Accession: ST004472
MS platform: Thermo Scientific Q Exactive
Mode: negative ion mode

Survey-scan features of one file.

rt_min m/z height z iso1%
2.91 514.919 1.7e5 - -
2.91 113.061 1.5e5 - -
2.91 352.212 1.5e5 - -
2.91 410.962 1.4e5 - -
2.91 203.092 1.3e5 - -
2.91 269.139 1.2e5 - -
2.91 131.071 1.2e5 - -
2.91 408.964 1.1e5 - -
2.91 159.064 3.8e5 - -
2.91 142.917 2.2e5 - -
2.91 157.040 1.7e5 - -
2.91 448.240 1.5e5 2 68
2.91 141.055 1.0e5 - -
2.91 695.465 1.0e5 - -
2.92 135.045 4.5e5 - -
2.92 782.496 1.6e5 - -
2.92 357.061 1.3e5 - -
2.92 169.050 1.3e5 - -
2.92 96.977 1.1e5 - -
2.92 301.129 1.0e5 - -
2.92 260.104 4.7e5 1 16
2.92 209.045 4.3e5 - -
2.92 513.900 3.1e5 - -
2.92 391.197 2.8e5 - -
2.92 806.497 2.7e5 1 65
2.92 810.530 2.7e5 - -
2.92 151.040 2.0e5 - -
2.92 338.012 1.9e5 - -
2.92 185.082 1.7e5 - -
2.92 353.233 1.5e5 - -
2.92 199.097 1.4e5 - -
2.92 279.614 1.2e5 - -
2.92 786.507 1.0e5 - -
2.93 479.373 4.6e5 1 28
2.93 883.532 4.1e5 1 46
2.93 225.025 2.6e5 - -
2.93 311.223 2.5e5 - -
2.93 355.176 2.4e5 - -
2.93 881.517 2.1e5 1 46
2.93 297.170 1.9e5 - -
2.93 909.548 1.7e5 1 54
2.93 301.060 1.6e5 - -
2.93 434.200 1.4e5 - -
2.93 788.521 1.3e5 - -
2.93 242.038 1.3e5 - -
2.93 239.092 1.3e5 - -
2.93 160.040 1.3e5 - -
2.93 130.066 1.1e5 - -
2.93 834.528 3.4e5 1 53
2.93 127.076 2.9e5 - -
2.93 427.031 1.8e5 - -
2.93 343.177 1.5e5 - -
2.93 217.061 1.2e5 - -
2.93 429.029 1.1e5 - -
2.94 857.517 8.6e5 1 45
2.94 762.507 6.9e5 1 49
2.94 738.507 3.6e5 1 42
2.94 449.173 3.2e5 - -
2.94 436.216 2.3e5 - -
2.94 409.272 1.9e5 - -
2.94 243.171 1.9e5 - -
2.94 766.538 1.9e5 - -
2.94 365.015 1.8e5 - -
2.94 339.145 1.3e5 - -
2.94 412.217 5.0e5 1 28
2.94 467.314 3.3e5 1 26
2.94 764.521 3.0e5 1 38
2.94 277.015 2.9e5 - -
2.94 333.192 1.9e5 - -
2.94 504.242 1.6e5 - -
2.94 421.155 1.6e5 - -
2.94 279.012 1.3e5 - -
2.94 338.121 1.2e5 - -
2.94 328.168 1.2e5 - -
2.95 101.061 6.0e5 - -
2.95 146.024 4.6e5 - -
2.95 408.184 4.6e5 - -
2.95 384.185 1.9e5 - -
2.95 166.062 1.8e5 - -
2.95 301.023 1.6e5 - -
2.95 347.207 1.3e5 - -
2.95 377.173 1.0e5 - -
2.95 353.013 5.0e5 1 23
2.95 345.087 2.8e5 - -
2.95 206.082 2.3e5 - -
2.95 367.212 2.0e5 - -
2.95 194.057 1.6e5 - -
2.95 240.124 1.4e5 - -
2.95 450.176 1.3e5 - -
2.95 97.066 1.3e5 - -
2.95 337.215 1.2e5 - -
2.96 305.175 1.4e5 - -
2.96 201.077 1.1e5 - -
2.96 242.176 7.4e5 1 14
2.96 300.025 2.2e5 - -
2.96 309.207 1.8e5 - -
2.96 157.087 1.7e5 - -
2.96 319.027 1.6e5 - -
2.96 200.050 1.4e5 - -
2.96 332.150 1.2e5 - -
2.97 317.160 8.7e5 1 18
2.97 331.142 4.2e5 - -
2.97 319.176 2.9e5 - -
2.97 429.165 1.9e5 - -
2.97 597.304 1.7e5 - -
2.97 299.186 1.7e5 - -
2.97 283.191 1.6e5 - -
2.97 400.180 1.5e5 - -
2.97 342.134 1.3e5 - -
2.97 354.134 1.2e5 - -
2.97 369.228 1.2e5 - -
2.97 231.123 1.1e5 - -
2.97 283.050 1.0e5 - -
2.98 87.045 4.7e5 - -
2.98 451.213 4.2e5 1 30
2.98 181.077 3.7e5 - -
2.98 433.235 1.7e5 - -
2.98 301.121 1.1e5 - -
2.98 661.275 7.1e5 1 35
2.98 604.323 6.6e5 1 34
2.98 595.288 6.5e5 1 32
2.98 476.278 6.1e5 1 28
2.98 257.176 5.7e5 1 17
2.98 462.286 5.5e5 1 28
2.98 643.288 4.4e5 1 44
2.98 632.300 3.5e5 1 44
2.98 315.145 3.3e5 - -
2.98 540.330 2.4e5 - -
2.98 888.574 2.3e5 1 50
2.98 571.288 2.3e5 - -
2.98 663.291 2.3e5 - -
2.98 569.365 2.2e5 - -
2.98 596.393 2.2e5 - -
2.98 437.267 2.1e5 - -
2.98 838.559 2.0e5 - -
2.98 498.264 1.9e5 - -
2.98 544.268 1.9e5 - -
2.98 618.341 1.7e5 - -
2.98 645.304 1.7e5 - -
2.98 570.341 1.6e5 - -
2.98 606.377 1.6e5 - -
2.98 271.191 1.5e5 - -
2.98 273.171 1.5e5 - -
2.98 634.316 1.5e5 - -
2.98 933.532 1.5e5 - -
2.98 409.235 1.5e5 - -
2.98 581.927 1.4e5 - -
2.98 435.251 1.2e5 - -
2.98 231.077 1.1e5 - -
2.98 485.091 1.1e5 - -
2.98 680.414 1.1e5 - -
2.98 253.144 1.1e5 - -
2.99 427.169 6.1e5 1 26
2.99 508.341 5.9e5 1 27
2.99 478.294 5.7e5 1 28
2.99 305.160 5.2e5 - -
2.99 331.176 4.6e5 - -
2.99 225.007 3.4e5 - -
2.99 528.309 3.1e5 1 35
2.99 568.268 2.9e5 - -
2.99 598.372 2.2e5 - -
2.99 620.334 2.1e5 - -
2.99 605.366 2.0e5 - -
2.99 504.309 1.7e5 - -
2.99 552.329 1.7e5 - -
2.99 562.336 1.7e5 - -
2.99 457.235 1.2e5 - -
2.99 608.300 1.1e5 - -
2.99 935.546 1.1e5 - -
2.99 534.305 1.1e5 - -
2.99 890.589 1.1e5 - -
2.99 628.325 1.1e5 - -
2.99 295.155 1.1e5 - -
2.99 361.181 2.2e5 - -
2.99 428.211 1.4e5 - -
2.99 426.195 1.4e5 - -
2.99 864.530 1.2e5 - -
2.99 524.657 1.1e5 - -
2.99 429.011 1.1e5 - -
3.00 285.126 1.7e5 - -
3.00 697.356 1.6e5 - -
3.00 561.333 8.8e5 - -
3.00 568.361 6.7e5 - -
3.00 533.302 5.6e5 - -
3.00 544.317 2.6e5 - -
3.00 496.267 1.6e5 - -
3.00 814.516 1.3e5 - -
3.00 525.664 1.1e5 - -
3.00 190.050 1.1e5 - -
3.00 839.563 1.0e5 - -
3.00 576.285 1.0e5 - -
3.01 172.098 7.1e5 1 10
3.01 167.061 4.4e5 - -
3.01 174.056 3.0e5 - -
3.01 143.071 1.5e5 - -
3.01 117.056 1.3e5 - -
3.02 173.043 2.2e5 - -
3.02 167.020 1.7e5 - -
3.02 307.112 1.5e5 - -
3.02 255.141 1.5e5 - -
